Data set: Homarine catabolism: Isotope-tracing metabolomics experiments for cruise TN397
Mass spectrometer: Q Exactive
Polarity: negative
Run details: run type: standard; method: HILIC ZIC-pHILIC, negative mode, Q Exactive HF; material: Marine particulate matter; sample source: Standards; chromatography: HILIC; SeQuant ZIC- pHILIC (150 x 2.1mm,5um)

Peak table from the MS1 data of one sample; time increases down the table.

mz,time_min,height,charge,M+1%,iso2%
120.0194,0.09,4.7e5,-,-,-
159.0669,0.09,4.6e5,-,-,-
112.0030,0.09,2.4e5,-,-,-
143.0353,0.09,8.9e4,-,-,-
115.9197,0.09,7.7e4,-,-,-
123.0554,0.11,5.4e5,-,-,-
67.0290,0.11,5.4e5,-,-,-
112.9982,0.11,5.0e5,-,-,-
84.0080,0.11,4.9e5,-,-,-
111.0554,0.11,4.8e5,-,-,-
87.0189,0.11,4.7e5,-,-,-
133.0510,0.11,4.6e5,-,-,-
84.0193,0.11,4.5e5,-,-,-
110.0237,0.11,4.2e5,-,-,-
157.0513,0.11,3.3e5,-,-,-
98.0349,0.11,3.2e5,-,-,-
101.0346,0.11,3.1e5,-,-,-
112.0394,0.11,3.1e5,-,-,-
102.0186,0.11,3.0e5,-,-,-
88.0029,0.11,2.8e5,-,-,-
129.0296,0.11,2.8e5,-,-,-
100.0393,0.11,2.7e5,-,-,-
85.0396,0.11,2.7e5,-,-,-
96.9687,0.11,2.7e5,-,-,-
128.0344,0.11,2.5e5,-,-,-
89.0233,0.11,2.1e5,-,-,-
154.0616,0.11,2.0e5,-,-,-
99.9247,0.11,1.7e5,-,-,-
103.0390,0.11,1.6e5,-,-,-
112.0143,0.11,9.3e4,-,-,-
80.0111,0.11,9.3e4,-,-,-
194.9883,0.11,9.0e4,-,-,-
155.0354,0.11,5.2e4,-,-,-
63.9914,0.13,1.9e5,-,-,-
103.0138,0.13,5.5e4,-,-,-
73.0284,0.14,5.2e5,-,-,-
100.9846,0.14,1.8e5,-,-,-
88.0393,0.14,1.6e5,-,-,-
165.9344,0.14,8.3e4,-,-,-
61.0268,0.14,8.2e4,-,-,-
95.0604,0.14,5.4e4,-,-,-
161.9129,0.16,2.3e5,-,-,-
114.9353,0.16,1.5e5,-,-,-
62.9842,0.16,1.3e5,-,-,-
82.9599,0.16,1.2e5,-,-,-
118.9173,0.16,5.0e4,-,-,-
157.0863,0.17,4.9e4,-,-,-
157.0115,0.17,4.9e4,-,-,-
131.0356,0.19,3.0e5,-,-,-
115.0027,0.19,1.8e5,-,-,-
146.0715,0.19,1.5e5,-,-,-
337.9064,0.19,1.0e5,-,-,-
162.0779,0.19,9.9e4,-,-,-
336.3279,0.19,5.6e4,-,-,-
128.0093,0.19,5.5e4,-,-,-
183.0672,0.19,5.0e4,-,-,-
82.9530,0.20,4.6e4,-,-,-
343.9953,0.20,4.5e4,-,-,-
61.0041,0.22,8.3e4,-,-,-
91.0210,0.25,3.2e5,-,-,-
273.0767,0.27,5.2e4,-,-,-
95.9750,0.30,8.3e4,-,-,-
170.9963,0.31,5.0e4,-,-,-
61.0169,0.33,1.3e5,-,-,-
115.0291,0.35,4.2e4,-,-,-
151.0393,0.39,6.4e4,-,-,-
227.2020,0.41,4.7e4,-,-,-
158.0465,0.45,9.0e4,-,-,-
164.0823,0.45,7.9e4,-,-,-
155.0354,0.45,4.5e4,-,-,-
122.0713,0.45,4.2e4,-,-,-
148.1125,0.48,4.3e4,-,-,-
93.0447,0.48,4.1e4,-,-,-
214.0807,0.52,1.1e5,-,-,-
103.0390,0.53,5.1e4,-,-,-
283.6374,0.53,4.2e4,-,-,-
204.0887,0.55,4.1e4,-,-,-
76.9869,0.56,2.9e5,-,-,-
61.0267,0.56,9.3e4,-,-,-
116.0343,0.56,4.2e4,-,-,-
146.9651,0.60,1.2e5,-,-,-
136.8908,0.60,4.5e4,-,-,-
128.0092,0.61,4.3e4,-,-,-
157.0863,0.61,4.1e4,-,-,-
293.1765,0.63,7.0e4,-,-,-
61.0042,0.64,7.6e4,-,-,-
61.0270,0.66,1.1e5,-,-,-
214.0804,0.67,1.1e5,-,-,-
85.0032,0.67,4.7e4,-,-,-
238.1279,0.69,5.2e4,-,-,-
76.9869,0.70,4.8e5,-,-,-
61.0170,0.70,1.1e5,-,-,-
146.0239,0.70,4.6e4,-,-,-
97.0284,0.70,4.1e4,-,-,-
93.0003,0.72,6.5e4,-,-,-
113.0233,0.75,6.6e4,-,-,-
121.0509,0.81,4.4e5,-,-,-
61.0270,0.81,1.1e5,-,-,-
213.0889,0.81,5.9e4,-,-,-
227.0693,0.81,4.4e4,-,-,-
61.0010,0.82,5.4e5,-,-,-
124.0506,0.82,3.7e5,-,-,-
170.9963,0.82,5.8e4,-,-,-
206.0465,0.82,5.6e4,-,-,-
103.0390,0.82,4.8e4,-,-,-
99.0553,0.84,5.0e4,-,-,-
91.0389,0.84,4.6e4,-,-,-
93.0196,0.85,7.0e4,-,-,-
154.0614,0.85,5.4e4,-,-,-
176.0572,0.85,5.1e4,-,-,-
74.9927,0.88,8.6e4,-,-,-
110.0349,0.90,4.9e5,-,-,-
96.0444,0.90,8.2e4,-,-,-
94.0399,0.90,7.9e4,-,-,-
185.0462,0.90,5.3e4,-,-,-
108.0444,0.91,7.2e4,-,-,-
239.1400,0.91,5.9e4,-,-,-
119.0435,0.91,4.5e4,-,-,-
227.2018,0.93,4.7e4,-,-,-
200.0574,0.95,6.2e4,-,-,-
98.9657,0.95,4.4e4,-,-,-
284.2680,0.96,1.3e5,-,-,-
127.0391,0.98,5.3e4,-,-,-
61.0048,0.99,7.7e4,-,-,-
227.0581,0.99,4.8e4,-,-,-
215.1047,1.01,6.3e4,-,-,-
134.0545,1.01,5.1e4,-,-,-
178.0617,1.02,6.1e4,-,-,-
151.0505,1.04,5.5e4,-,-,-
92.0260,1.04,5.3e4,-,-,-
61.9982,1.05,1.3e5,-,-,-
214.0815,1.05,8.6e4,-,-,-
189.0890,1.05,7.7e4,-,-,-
96.0193,1.05,7.0e4,-,-,-
85.0032,1.05,6.2e4,-,-,-
237.0893,1.05,5.9e4,-,-,-
223.0735,1.05,5.7e4,-,-,-
154.0614,1.05,5.6e4,-,-,-
188.0573,1.07,1.4e5,-,-,-
196.0625,1.07,9.3e4,-,-,-
176.0572,1.07,8.5e4,-,-,-
172.0703,1.07,8.1e4,-,-,-
229.0845,1.07,7.6e4,-,-,-
176.0936,1.07,7.5e4,-,-,-
159.0305,1.07,7.1e4,-,-,-
146.0238,1.07,5.7e4,-,-,-
199.0622,1.07,5.6e4,-,-,-
187.0814,1.07,5.5e4,-,-,-
119.0480,1.07,4.2e4,-,-,-
61.0169,1.08,9.5e4,-,-,-
144.9910,1.08,4.4e4,-,-,-
213.0888,1.11,1.7e5,-,-,-
131.0435,1.11,1.0e5,-,-,-
201.0890,1.11,8.1e4,-,-,-
164.0652,1.11,5.6e4,-,-,-
80.0107,1.11,5.2e4,-,-,-
158.0546,1.11,4.4e4,-,-,-
148.0701,1.11,4.4e4,-,-,-
241.0845,1.13,5.6e4,-,-,-
129.0449,1.13,5.4e4,-,-,-
115.0139,1.14,6.2e4,-,-,-
132.0194,1.14,6.0e4,-,-,-
224.0942,1.14,4.7e4,-,-,-
293.1765,1.17,6.9e4,-,-,-
69.0082,1.22,4.6e5,-,-,-
108.0192,1.22,4.1e5,-,-,-
149.0461,1.22,3.8e5,-,-,-
113.0346,1.22,2.4e5,-,-,-
125.0347,1.22,2.3e5,-,-,-
94.0036,1.22,2.2e5,-,-,-
98.0349,1.22,2.2e5,-,-,-
123.0666,1.22,2.0e5,-,-,-
120.0193,1.22,2.0e5,-,-,-
138.0300,1.22,1.9e5,-,-,-
137.0459,1.22,1.7e5,-,-,-
140.0457,1.22,1.7e5,-,-,-
135.0303,1.22,1.6e5,-,-,-
85.0396,1.22,1.6e5,-,-,-
112.0506,1.22,1.4e5,-,-,-
61.0271,1.22,1.1e5,-,-,-
139.0616,1.22,1.1e5,-,-,-
119.0354,1.22,9.9e4,-,-,-
126.0663,1.22,9.7e4,-,-,-
191.0570,1.22,8.6e4,-,-,-
193.0728,1.22,8.3e4,-,-,-
123.0302,1.22,7.9e4,-,-,-
97.0032,1.22,6.3e4,-,-,-
223.0738,1.22,6.2e4,-,-,-
180.0773,1.22,5.7e4,-,-,-
137.0540,1.22,5.3e4,-,-,-
114.0550,1.22,5.2e4,-,-,-
99.0077,1.23,4.2e4,-,-,-
99.9247,1.26,5.6e4,-,-,-
227.0469,1.29,4.3e4,-,-,-
132.0387,1.31,7.7e4,-,-,-
215.0937,1.31,5.7e4,-,-,-
103.0291,1.31,5.3e4,-,-,-
68.0243,1.32,7.9e4,-,-,-
238.1280,1.32,7.5e4,-,-,-
239.0676,1.34,1.2e5,-,-,-
